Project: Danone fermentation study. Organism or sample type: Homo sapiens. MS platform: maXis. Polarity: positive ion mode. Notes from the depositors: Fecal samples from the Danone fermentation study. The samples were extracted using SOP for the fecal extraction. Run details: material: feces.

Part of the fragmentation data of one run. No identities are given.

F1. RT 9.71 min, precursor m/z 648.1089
M/Z                RelativeIntensity
=====================================
81.0302            45
117.0906           71
175.1339           63
186.1269           41
267.1797           70
337.1042           490
338.1081           49
389.2479           39
438.2875           52
447.2924           54
563.3708           40
621.4164           54
646.4368           41
648.1075           999

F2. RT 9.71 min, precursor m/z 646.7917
M/Z                RelativeIntensity
=====================================
81.0291            172
99.0800            198
101.0966           129
117.0904           208
233.1743           167
247.8301           158
248.1619           130
267.1786           114
337.1023           999
389.2547           138
563.3792           148
608.4166           220
621.4212           176
646.7872           132

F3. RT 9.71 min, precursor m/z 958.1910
M/Z                RelativeIntensity
=====================================
87.0433            260
99.0803            233
117.0880           297
175.1321           220
302.2111           232
389.2487           264
447.2926           283
563.3740           235
621.4170           408
679.4630           246
737.5015           334
795.5405           240
853.5830           247
958.1907           999

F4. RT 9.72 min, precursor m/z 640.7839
M/Z                RelativeIntensity
=====================================
81.0290            615
99.0783            629
117.0893           912
186.1243           999
233.1748           522
247.8309           502
325.2016           685
337.0995           873
438.2893           466
447.2935           517
638.0955           699
638.4291           923
638.7604           592
639.0984           881

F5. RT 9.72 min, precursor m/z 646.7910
M/Z                RelativeIntensity
=====================================
81.0286            290
99.0795            223
117.0890           283
248.1666           346
267.1781           466
273.1844           235
305.8695           244
337.1048           999
389.2516           341
409.2734           230
438.2892           241
505.3293           401
608.4202           228
621.4153           279

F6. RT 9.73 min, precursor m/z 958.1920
M/Z                RelativeIntensity
=====================================
99.0793            111
117.0902           159
175.1330           146
447.2916           133
505.3313           206
563.3796           128
621.4220           190
677.4460           110
679.4540           198
737.5014           244
795.5444           227
853.5853           117
955.7065           155
958.1857           999

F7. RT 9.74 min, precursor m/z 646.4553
M/Z                RelativeIntensity
=====================================
99.0795            398
117.0914           556
175.1332           402
186.1260           348
233.1732           351
247.8300           334
267.1759           350
305.8711           388
337.1047           999
438.2850           420
447.2976           325
505.3344           367
563.3781           399
621.4169           346

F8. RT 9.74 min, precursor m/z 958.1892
M/Z                RelativeIntensity
=====================================
117.0898           174
447.2900           147
505.3309           126
563.3787           133
621.4189           111
679.4607           194
737.5024           124
795.5513           237
796.5492           97
853.5864           122
911.6345           105
955.7189           140
956.2098           148
958.1909           999

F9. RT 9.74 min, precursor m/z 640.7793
M/Z                RelativeIntensity
=====================================
81.0291            327
117.0896           487
175.1299           367
186.1241           377
215.1452           346
247.8330           501
337.1016           410
389.2516           371
438.2854           425
467.3073           320
505.3353           335
638.0872           604
638.4285           999
638.7571           394

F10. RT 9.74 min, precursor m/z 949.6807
M/Z                RelativeIntensity
=====================================
117.0891           559
157.1218           265
175.1342           329
233.1752           291
244.1684           263
273.1857           249
331.2270           224
679.4603           426
795.5460           245
853.5939           250
945.6465           791
946.1468           999
946.6475           781
947.1478           359

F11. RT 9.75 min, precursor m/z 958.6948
M/Z                RelativeIntensity
=====================================
99.0800            111
447.2953           193
505.3362           196
563.3748           213
621.4240           273
679.4652           240
737.5021           340
795.5500           293
796.5479           151
853.5864           130
911.6382           174
955.7131           117
956.2136           115
958.6938           999

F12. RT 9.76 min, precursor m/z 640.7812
M/Z                RelativeIntensity
=====================================
99.0800            439
117.0902           800
175.1328           520
186.1246           606
267.1761           395
325.2006           404
337.1088           413
389.2523           524
438.2861           415
447.2956           999
563.3785           399
621.4183           415
638.0934           697
638.4324           733

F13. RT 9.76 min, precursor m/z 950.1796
M/Z                RelativeIntensity
=====================================
117.0907           542
157.1210           264
175.1326           399
233.1750           307
244.1656           358
273.1872           431
331.2321           290
679.4563           377
737.5063           313
795.5402           272
945.6456           521
946.1516           999
946.6445           487
947.1531           304

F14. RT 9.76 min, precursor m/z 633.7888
M/Z                RelativeIntensity
=====================================
81.0283            512
99.0792            407
101.0952           379
108.0857           639
117.0889           999
157.1043           410
175.1327           608
195.1492           430
215.1421           433
319.1902           770
447.2925           404
563.3801           388
631.3882           566
631.4926           484

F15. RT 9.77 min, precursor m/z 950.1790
M/Z                RelativeIntensity
=====================================
101.0951           315
117.0903           569
157.1224           314
175.1333           403
186.1241           280
215.1460           450
244.1653           434
273.1867           444
302.2073           334
795.5447           325
945.6447           343
946.1493           999
946.6464           631
947.1458           315

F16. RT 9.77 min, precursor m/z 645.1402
M/Z                RelativeIntensity
=====================================
99.0796            549
117.0894           934
175.1335           712
186.1235           702
233.1761           432
247.8284           498
267.1774           999
302.2087           464
389.2480           517
409.2652           630
447.2928           491
505.3355           641
563.3775           683
621.4202           729

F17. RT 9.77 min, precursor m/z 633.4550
M/Z                RelativeIntensity
=====================================
87.0434            427
99.0780            374
108.0850           868
117.0899           999
137.1083           430
166.1286           401
175.1352           689
195.8083           462
215.1425           371
233.1747           617
244.1669           451
262.1956           363
319.1846           713
631.4939           652

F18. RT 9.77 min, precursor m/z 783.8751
M/Z                RelativeIntensity
=====================================
87.0425            67
117.0889           92
175.1298           50
325.2238           46
679.4605           62
737.5027           52
738.5152           43
780.2244           40
780.5063           40
781.2029           71
781.5380           143
781.8861           206
782.2226           218
783.8759           999

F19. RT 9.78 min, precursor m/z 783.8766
M/Z                RelativeIntensity
=====================================
87.0430            95
157.1212           54
186.1254           62
233.1750           70
273.1866           54
447.2985           48
467.3091           50
525.3505           59
737.4999           56
781.2081           49
781.5576           82
781.8909           195
782.2245           202
783.8742           999

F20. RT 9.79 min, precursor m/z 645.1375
M/Z                RelativeIntensity
=====================================
99.0803            667
117.0907           991
175.1319           746
215.1444           852
267.1774           699
305.8723           981
380.2444           774
389.2518           810
438.2922           683
447.2946           988
467.3124           742
505.3335           999
563.3744           860
621.4167           884

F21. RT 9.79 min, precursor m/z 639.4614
M/Z                RelativeIntensity
=====================================
81.0300            519
101.0941           447
117.0908           821
175.1328           501
244.1673           492
247.8303           999
267.1791           644
273.1894           632
380.2471           473
389.2502           574
438.2914           586
447.2924           856
496.3342           468
505.3326           517

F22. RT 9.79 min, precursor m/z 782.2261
M/Z                RelativeIntensity
=====================================
87.0420            549
99.0804            364
200.1231           389
305.8694           469
409.2657           495
447.2991           581
467.3123           434
525.3513           354
679.4570           345
737.5049           438
779.5087           377
779.5641           361
780.5621           575
782.2203           999

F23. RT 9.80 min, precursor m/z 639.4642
M/Z                RelativeIntensity
=====================================
81.0304            957
115.0738           574
117.0905           979
186.1251           806
247.8294           875
380.2475           569
389.2499           593
409.2661           600
438.2894           912
447.2956           933
467.3110           999
496.3247           613
505.3349           671
563.3789           755

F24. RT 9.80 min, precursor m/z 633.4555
M/Z                RelativeIntensity
=====================================
81.0294            371
87.0428            563
108.0846           678
117.0894           749
137.1089           309
166.1285           337
175.1313           634
195.8022           332
215.1469           380
233.1738           352
319.1891           999
505.3352           242
563.3777           246
631.4948           455

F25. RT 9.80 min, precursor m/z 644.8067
M/Z                RelativeIntensity
=====================================
81.0294            577
99.0800            697
117.0903           867
186.1237           839
215.1478           602
247.8300           999
267.1770           887
286.8589           633
305.8746           840
389.2521           904
447.2930           985
505.3354           971
563.3792           965
621.4172           725

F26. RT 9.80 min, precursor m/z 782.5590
M/Z                RelativeIntensity
=====================================
87.0427            656
99.0790            299
117.0900           601
325.2174           400
438.2938           267
447.2989           301
554.3738           276
621.4205           305
679.4721           323
737.5109           307
779.5128           327
779.5616           312
780.5694           296
782.5573           999

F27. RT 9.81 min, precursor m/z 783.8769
M/Z                RelativeIntensity
=====================================
87.0432            61
117.0909           52
175.1321           52
371.2400           52
438.2895           45
496.3312           45
525.3519           38
554.3733           42
776.5467           39
780.2390           38
781.5445           87
781.8879           154
782.2231           218
783.8755           999

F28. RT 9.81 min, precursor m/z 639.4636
M/Z                RelativeIntensity
=====================================
81.0291            662
99.0792            599
117.0899           999
175.1315           537
186.1234           505
247.8316           905
267.1748           691
302.2088           623
380.2466           567
389.2529           648
409.2641           689
438.2896           745
447.2931           893
505.3344           699

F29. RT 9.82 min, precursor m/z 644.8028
M/Z                RelativeIntensity
=====================================
99.0785            566
117.0890           709
175.1329           613
247.8303           819
267.1770           666
305.8700           570
389.2527           894
409.2683           569
438.2884           860
447.2947           999
467.3098           889
505.3396           873
563.3781           747
621.4193           966

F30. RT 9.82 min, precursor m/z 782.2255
M/Z                RelativeIntensity
=====================================
87.0427            513
99.0784            542
117.0909           598
175.1325           587
233.1723           516
447.2923           861
496.3318           520
563.3672           468
621.4183           513
679.4625           461
737.4913           613
779.5220           702
780.5848           609
782.2339           999

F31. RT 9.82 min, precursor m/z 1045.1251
M/Z                RelativeIntensity
=====================================
117.0888           21
959.1801           27
959.6313           68
960.1487           64
960.6717           999
961.1724           993
961.3718           23
961.6763           508
961.7753           25
962.0357           21
962.1777           271
962.6819           86
963.1859           56
1041.6095          22

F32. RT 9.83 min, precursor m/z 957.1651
M/Z                RelativeIntensity
=====================================
87.0421            508
117.0914           559
233.1751           416
447.2928           415
505.3381           567
563.3749           749
621.4214           814
679.4605           999
737.5026           719
738.5035           392
795.5446           588
796.5533           429
853.5921           755
957.1694           839

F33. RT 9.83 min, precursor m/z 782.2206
M/Z                RelativeIntensity
=====================================
87.0442            632
117.0882           370
157.1210           325
438.2843           442
496.3340           448
505.3309           352
525.3443           301
545.3734           293
612.4196           330
737.5008           517
779.5059           552
780.5213           365
780.5665           298
782.2276           999

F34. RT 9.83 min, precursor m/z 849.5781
M/Z                RelativeIntensity
=====================================
157.1237           131
215.1592           47
429.2771           51
797.5607           58
827.0762           68
828.5779           48
829.0750           58
845.5793           99
846.0878           87
846.6066           52
846.6941           53
847.0980           162
847.6017           469
849.5762           999

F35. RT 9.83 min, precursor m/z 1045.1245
M/Z                RelativeIntensity
=====================================
959.2080           49
959.6578           69
959.9086           22
960.1446           113
960.6620           882
961.1653           999
961.6714           492
962.1719           230
962.6749           100
1042.2717          21
1045.1168          37

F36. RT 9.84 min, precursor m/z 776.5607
M/Z                RelativeIntensity
=====================================
87.0428            999
99.0788            779
115.0757           574
186.1235           656
305.8738           589
363.9139           501
438.2903           639
447.2940           568
467.3024           747
496.3317           492
505.3344           480
525.3578           478
679.4633           522
737.5012           559

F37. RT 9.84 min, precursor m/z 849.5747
M/Z                RelativeIntensity
=====================================
87.0423            81
143.1258           58
157.1217           98
215.1637           77
805.5345           65
806.0405           60
827.0770           59
827.5784           79
845.0865           80
845.5858           130
846.5897           190
847.1019           316
847.5989           257
849.5771           999

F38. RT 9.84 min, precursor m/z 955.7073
M/Z                RelativeIntensity
=====================================
87.0427            549
99.0787            370
117.0900           376
389.2516           394
447.2927           434
505.3376           546
563.3768           623
621.4185           643
679.4625           731
680.4637           373
737.5027           999
795.5458           692
853.5867           564
911.6336           373

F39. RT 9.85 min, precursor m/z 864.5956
M/Z                RelativeIntensity
=====================================
117.0922           149
157.1152           74
353.2273           77
429.2852           82
581.4212           77
860.2323           77
860.5798           164
860.9084           320
861.2564           214
861.6065           81
862.0797           89
862.1307           97
862.6338           184
864.5964           999

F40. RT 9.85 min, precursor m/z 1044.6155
M/Z                RelativeIntensity
=====================================
505.3489           27
959.1902           23
959.6407           125
960.1497           155
960.6671           999
961.1698           952
961.6707           605
961.8226           25
962.1680           198
962.6693           93
963.1749           73
1040.1569          28
1041.1078          27
1044.6307          37

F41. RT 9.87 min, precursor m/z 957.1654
M/Z                RelativeIntensity
=====================================
87.0430            438
117.0902           293
175.1317           249
447.2958           255
563.3820           362
621.4181           402
679.4646           447
737.4998           565
795.5457           539
853.5875           446
854.5875           240
936.6406           247
937.1426           240
957.1603           999

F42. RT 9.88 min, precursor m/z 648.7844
M/Z                RelativeIntensity
=====================================
117.0903           69
186.1230           54
247.8282           55
267.1781           41
305.8698           38
337.1042           293
338.1066           34
389.2496           35
438.2871           38
447.2929           35
505.3355           56
563.3749           41
621.4169           40
648.7758           999

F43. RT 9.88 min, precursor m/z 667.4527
M/Z                RelativeIntensity
=====================================
87.0428            84
115.0733           57
117.0913           85
244.1599           56
363.9169           65
365.1320           120
385.2357           64
499.3658           71
621.4158           73
648.1034           164
648.4290           83
649.1063           69
664.4567           64
667.4553           999

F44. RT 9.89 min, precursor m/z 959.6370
M/Z                RelativeIntensity
=====================================
87.0425            103
117.0898           91
563.3708           78
621.4171           69
679.4572           60
737.5011           97
795.5468           60
853.5871           63
936.6363           60
937.1442           59
956.7208           60
957.1631           271
957.6679           295
959.6420           999

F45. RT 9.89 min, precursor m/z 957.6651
M/Z                RelativeIntensity
=====================================
87.0423            490
117.0905           502
447.2917           532
563.3769           812
621.4170           649
679.4539           747
680.4651           505
737.5051           848
795.5407           664
853.5795           568
911.6307           433
936.6432           556
937.1418           595
957.6672           999

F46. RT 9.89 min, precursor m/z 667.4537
M/Z                RelativeIntensity
=====================================
81.0295            108
117.0868           65
215.1424           91
233.1738           95
248.1655           92
267.1771           88
325.1990           119
365.1420           83
366.1357           61
467.3088           56
648.4399           144
664.4716           124
665.7980           109
667.4547           999

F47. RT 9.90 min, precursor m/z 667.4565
M/Z                RelativeIntensity
=====================================
81.0287            43
87.0430            57
117.0917           101
186.1241           40
233.1740           44
244.1676           58
325.2111           48
365.1397           108
648.1047           76
648.4482           50
664.4644           50
665.4577           74
665.9531           47
667.4573           999

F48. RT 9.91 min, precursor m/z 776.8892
M/Z                RelativeIntensity
=====================================
99.0787            583
117.0896           999
175.1342           724
233.1739           745
389.2515           434
438.2939           644
447.2932           492
467.3130           498
496.3308           639
525.3555           816
563.3839           446
612.4175           422
679.4558           422
737.5087           449

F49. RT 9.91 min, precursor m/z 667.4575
M/Z                RelativeIntensity
=====================================
117.0898           50
186.1224           39
215.1507           67
244.1674           37
247.8313           67
267.1805           57
325.1985           56
365.1347           48
621.4243           67
648.4384           41
665.4759           53
665.5136           47
665.8048           56
667.4562           999

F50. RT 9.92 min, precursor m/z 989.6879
M/Z                RelativeIntensity
=====================================
87.0414            30
331.2134           23
505.3340           26
679.4615           33
737.5085           29
795.5516           36
853.6014           33
960.6702           26
986.1944           48
986.2125           49
986.7117           32
987.2121           128
987.7126           117
989.6896           999

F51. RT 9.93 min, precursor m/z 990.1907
M/Z                RelativeIntensity
=====================================
99.0793            43
447.2921           33
621.4197           27
679.4697           24
738.5133           23
795.5481           22
853.5848           24
986.1976           31
986.7039           31
987.2043           145
987.7106           145
988.2136           84
988.6819           305
990.1920           999

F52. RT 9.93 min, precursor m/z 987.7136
M/Z                RelativeIntensity
=====================================
87.0429            176
117.0877           158
157.1250           112
447.2960           131
621.4231           222
679.4625           266
737.5036           249
795.5444           154
853.5851           170
902.6225           113
911.6271           166
984.7316           113
986.1987           339
987.7170           999

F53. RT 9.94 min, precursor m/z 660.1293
M/Z                RelativeIntensity
=====================================
99.0791            218
186.1232           320
215.1447           206
233.1780           204
267.1801           233
273.1892           229
409.2654           306
447.2905           304
621.4167           231
657.1016           333
657.4434           551
657.5164           429
657.7775           999
658.1069           543

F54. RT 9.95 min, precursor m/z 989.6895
M/Z                RelativeIntensity
=====================================
117.0897           30
175.1327           21
505.3336           22
563.3777           21
621.4218           29
679.4738           20
737.5084           20
795.5422           18
854.5876           26
986.2055           30
986.6917           40
987.2121           160
987.7170           124
989.6895           999

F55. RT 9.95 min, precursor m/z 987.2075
M/Z                RelativeIntensity
=====================================
117.0883           256
175.1348           131
389.2499           138
447.2967           138
505.3470           195
563.3776           268
621.4221           183
677.4520           122
679.4698           273
680.4724           159
737.5029           344
795.5532           222
853.5837           299
987.2079           999

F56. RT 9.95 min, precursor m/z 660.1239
M/Z                RelativeIntensity
=====================================
157.1204           245
186.1255           330
233.1738           359
247.8305           364
267.1735           254
438.2844           326
505.3445           278
563.3741           260
657.4466           833
657.5445           343
657.7775           999
658.1122           824
658.4490           380
658.5539           251

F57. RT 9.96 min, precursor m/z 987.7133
M/Z                RelativeIntensity
=====================================
117.0899           133
175.1314           86
389.2480           73
447.2995           75
505.3358           82
621.4150           101
679.4511           110
737.5002           111
795.5392           114
853.5827           65
984.7377           99
985.2335           109
986.1934           194
987.7095           999

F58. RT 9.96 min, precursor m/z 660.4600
M/Z                RelativeIntensity
=====================================
81.0295            256
117.0893           727
175.1338           290
233.1734           270
389.2471           274
409.7713           285
447.2886           450
505.3352           344
525.3445           252
657.4399           948
657.5238           247
657.7775           999
658.1121           867
658.4446           428

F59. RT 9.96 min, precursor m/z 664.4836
M/Z                RelativeIntensity
=====================================
81.0308            702
99.0791            659
117.0904           999
175.1320           831
186.1223           646
233.1726           698
244.1641           648
247.8294           809
409.2713           707
447.2896           911
467.3073           689
496.3322           856
563.3722           734
621.4202           904

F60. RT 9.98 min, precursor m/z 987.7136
M/Z                RelativeIntensity
=====================================
87.0422            195
99.0768            117
117.0899           187
447.2853           147
505.3303           173
563.3718           191
621.4159           241
679.4584           238
737.5010           284
738.5005           129
795.5361           173
853.5827           192
911.6262           156
987.7107           999

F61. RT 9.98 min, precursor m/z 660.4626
M/Z                RelativeIntensity
=====================================
81.0302            445
99.0780            355
117.0901           999
157.1212           385
233.1725           349
438.2841           383
447.2914           819
496.3313           373
505.3345           530
554.3723           490
563.3739           548
657.4377           781
657.7814           648
658.1097           788

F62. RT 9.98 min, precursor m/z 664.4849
M/Z                RelativeIntensity
=====================================
117.0898           999
175.1333           465
186.1233           484
215.1451           604
247.8307           652
267.1771           596
305.8724           657
409.2648           470
438.2895           467
447.2921           845
467.3109           529
505.3274           545
563.3765           777
621.4210           716

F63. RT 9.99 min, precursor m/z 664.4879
M/Z                RelativeIntensity
=====================================
81.0289            617
99.0796            507
117.0895           983
186.1236           536
267.1760           584
305.8712           559
409.2655           463
438.2915           599
447.2931           999
467.3118           636
496.3269           533
505.3399           644
563.3790           518
621.4183           617

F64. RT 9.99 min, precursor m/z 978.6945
M/Z                RelativeIntensity
=====================================
87.0429            175
101.0954           187
117.0897           195
175.1331           192
233.1742           237
273.1843           180
737.5037           181
795.5394           190
853.5847           186
974.6614           999
975.1697           953
975.6690           729
976.1674           354
976.6718           170

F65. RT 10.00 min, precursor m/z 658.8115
M/Z                RelativeIntensity
=====================================
81.0294            555
99.0800            507
117.0900           999
186.1256           641
247.8316           611
267.1806           655
273.1875           590
325.2196           539
409.2696           639
438.2899           766
447.2954           720
467.3115           646
505.3302           504
563.3756           520

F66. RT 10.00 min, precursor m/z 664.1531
M/Z                RelativeIntensity
=====================================
117.0898           664
215.1455           605
247.8283           582
267.1776           664
273.1875           712
305.8734           695
389.2488           660
409.2683           706
438.2849           767
447.2899           999
467.3110           589
505.3356           651
563.3745           691
621.4186           917

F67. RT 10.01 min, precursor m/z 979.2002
M/Z                RelativeIntensity
=====================================
117.0901           464
175.1313           353
186.1257           306
233.1735           302
244.1646           326
273.1871           420
302.2083           380
331.2213           299
621.4125           299
737.4996           399
974.6663           501
975.1670           999
975.6734           800
976.1793           409

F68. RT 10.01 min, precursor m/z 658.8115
M/Z                RelativeIntensity
=====================================
81.0284            580
117.0911           999
175.1326           444
215.1421           487
244.1681           456
247.8272           835
380.2453           773
389.2519           603
409.2679           479
438.2848           713
447.2909           715
467.3102           652
505.3321           681
563.3782           514

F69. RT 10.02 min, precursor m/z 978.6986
M/Z                RelativeIntensity
=====================================
87.0424            460
117.0913           846
175.1321           803
233.1744           458
273.1888           466
389.2558           463
505.3298           412
563.3737           558
621.4218           466
679.4594           535
737.4973           572
974.6629           800
975.1634           999
975.6682           691

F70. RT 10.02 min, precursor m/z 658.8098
M/Z                RelativeIntensity
=====================================
81.0289            537
99.0783            568
117.0893           999
157.1206           568
175.1330           747
186.1233           575
244.1663           645
247.8290           727
267.1781           753
409.2682           802
438.2887           846
447.2946           770
505.3315           725
621.4199           613

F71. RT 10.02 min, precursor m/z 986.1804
M/Z                RelativeIntensity
=====================================
87.0425            459
99.0791            509
175.1331           526
447.2944           499
505.3347           793
563.3700           735
621.4176           999
679.4600           950
737.4963           669
738.5051           549
795.5417           771
853.5888           691
911.6253           757
986.1887           492

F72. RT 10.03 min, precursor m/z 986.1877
M/Z                RelativeIntensity
=====================================
87.0423            684
99.0802            683
117.0892           469
389.2556           519
447.2917           541
505.3383           707
563.3727           623
621.4177           782
679.4584           994
737.4990           702
795.5438           999
853.5875           759
911.6285           590
986.1832           613

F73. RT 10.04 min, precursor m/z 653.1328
M/Z                RelativeIntensity
=====================================
108.0831           39
117.0887           105
137.1057           48
166.1293           52
175.1317           71
186.1204           42
233.1765           49
291.2166           39
337.1045           999
338.1088           248
339.1121           53
447.2892           39
563.3806           51
649.4257           46

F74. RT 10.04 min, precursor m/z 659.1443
M/Z                RelativeIntensity
=====================================
117.0899           781
157.1205           462
175.1319           571
233.1747           581
247.8280           896
267.1792           493
389.2531           681
409.2695           709
438.2879           543
447.2939           999
467.3120           977
505.3365           632
563.3762           585
621.4154           534

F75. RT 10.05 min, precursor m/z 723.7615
M/Z                RelativeIntensity
=====================================
551.3380           94
667.4617           621
667.7936           999
668.1277           560
668.4513           315
668.7938           86
685.4348           652
686.4453           241
720.4905           160
720.6089           259
720.8266           101
721.5108           189
721.5648           129
721.6142           140

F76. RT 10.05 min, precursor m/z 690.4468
M/Z                RelativeIntensity
=====================================
255.2323           197
337.1101           86
409.2717           69
487.3236           72
667.4538           854
667.7877           999
668.1241           648
668.4672           371
669.1379           69
686.8021           282
687.1411           110
687.4510           261
688.4423           103
688.5331           134

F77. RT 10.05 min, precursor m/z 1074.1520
M/Z                RelativeIntensity
=====================================
206.0632           27
667.7874           29
988.6813           148
989.0663           35
989.1600           225
989.6890           999
989.8562           35
990.1913           955
990.5283           30
990.6967           725
991.1915           314
991.7065           109
992.1920           37
993.1210           50

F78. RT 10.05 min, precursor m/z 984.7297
M/Z                RelativeIntensity
=====================================
87.0424            659
117.0905           741
389.2534           455
447.2921           670
505.3300           589
563.3748           705
621.4210           975
679.4595           975
737.5051           999
795.5549           763
853.5862           740
854.5829           548
911.6313           480
984.7310           483

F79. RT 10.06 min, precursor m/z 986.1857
M/Z                RelativeIntensity
=====================================
87.0425            418
117.0892           434
447.2939           410
563.3797           471
621.4210           555
679.4631           799
680.4642           299
737.5058           578
738.5073           311
795.5447           671
853.5918           430
911.6399           305
966.1540           307
986.1873           999

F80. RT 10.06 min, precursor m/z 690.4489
M/Z                RelativeIntensity
=====================================
115.0714           85
667.4586           999
667.7303           69
667.7945           802
668.1293           550
668.4571           223
668.7982           100
686.7887           123
686.8263           93
687.1340           214
687.4577           129
687.5283           107
687.8049           82
690.4589           85

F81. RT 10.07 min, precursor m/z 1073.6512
M/Z                RelativeIntensity
=====================================
988.6641           100
989.1619           125
989.6877           868
990.0017           45
990.1005           70
990.1918           999
990.6925           647
990.8007           29
991.1949           292
991.6926           54
992.1866           54
1051.1672          32
1070.6611          37
1073.6555          33

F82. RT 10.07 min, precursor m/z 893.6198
M/Z                RelativeIntensity
=====================================
117.0910           95
157.1242           135
264.1757           101
525.3527           141
667.4556           82
667.7991           123
783.8775           95
828.7969           80
845.2825           82
889.8823           130
890.5855           107
891.1475           175
891.6286           253
893.6226           999

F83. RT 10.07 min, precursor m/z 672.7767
M/Z                RelativeIntensity
=====================================
99.0774            109
115.0737           94
668.1310           110
668.4620           171
668.7332           93
668.7971           602
669.1274           999
669.4387           742
669.5433           94
669.7996           169
669.9253           234
670.4564           486
670.9521           315
672.7847           333

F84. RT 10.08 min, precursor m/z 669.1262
M/Z                RelativeIntensity
=====================================
186.1234           20
247.8304           22
267.1780           28
665.8080           21
666.1369           28
666.4760           22
666.7752           42
667.1110           35
667.4568           999
669.1275           30

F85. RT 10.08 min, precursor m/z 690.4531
M/Z                RelativeIntensity
=====================================
237.1100           109
404.2441           91
667.4572           908
667.7916           999
668.1193           347
668.4597           451
668.7982           120
686.7971           487
687.1382           549
687.4607           338
687.5138           133
687.8215           106
688.1389           95
688.8160           92

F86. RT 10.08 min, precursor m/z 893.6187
M/Z                RelativeIntensity
=====================================
87.0437            85
101.0698           126
157.1228           78
159.1301           80
389.1732           78
525.3461           76
742.4979           71
783.8663           212
841.5756           107
841.9117           87
881.6255           71
890.8167           71
891.6820           91
893.6227           999

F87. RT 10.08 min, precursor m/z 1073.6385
M/Z                RelativeIntensity
=====================================
337.1020           37
988.6669           98
989.1616           93
989.5838           39
989.6907           629
990.0080           51
990.1951           999
990.6999           527
991.2038           187
991.6949           63
992.1953           48
1069.1768          27
1069.6227          35
1070.1276          31

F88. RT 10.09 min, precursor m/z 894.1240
M/Z                RelativeIntensity
=====================================
87.0426            105
101.0943           78
117.0921           118
302.7050           111
337.1030           87
597.3818           81
783.5385           115
841.5792           169
841.9160           100
884.2681           79
891.1364           246
891.6495           339
892.1451           118
894.1226           999

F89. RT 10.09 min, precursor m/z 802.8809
M/Z                RelativeIntensity
=====================================
87.0425            304
215.1413           106
229.1407           137
429.2751           104
783.5433           155
783.8841           333
795.5511           118
799.9060           135
800.2368           131
800.5406           317
800.6335           106
800.8928           270
801.2271           311
802.8821           999

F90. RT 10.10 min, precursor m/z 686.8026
M/Z                RelativeIntensity
=====================================
87.0442            116
117.0882           170
214.1403           127
229.1499           135
389.2554           106
403.2469           96
496.3315           117
667.4540           837
667.7920           790
668.1210           393
668.4650           119
683.4715           133
684.4744           159
686.8043           999

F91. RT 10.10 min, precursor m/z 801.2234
M/Z                RelativeIntensity
=====================================
81.0279            176
87.0448            272
99.0799            179
200.1218           149
667.4634           179
714.2745           166
783.5356           299
784.2100           232
797.6498           226
798.8973           359
799.5471           342
799.5939           272
799.6389           485
801.2212           999
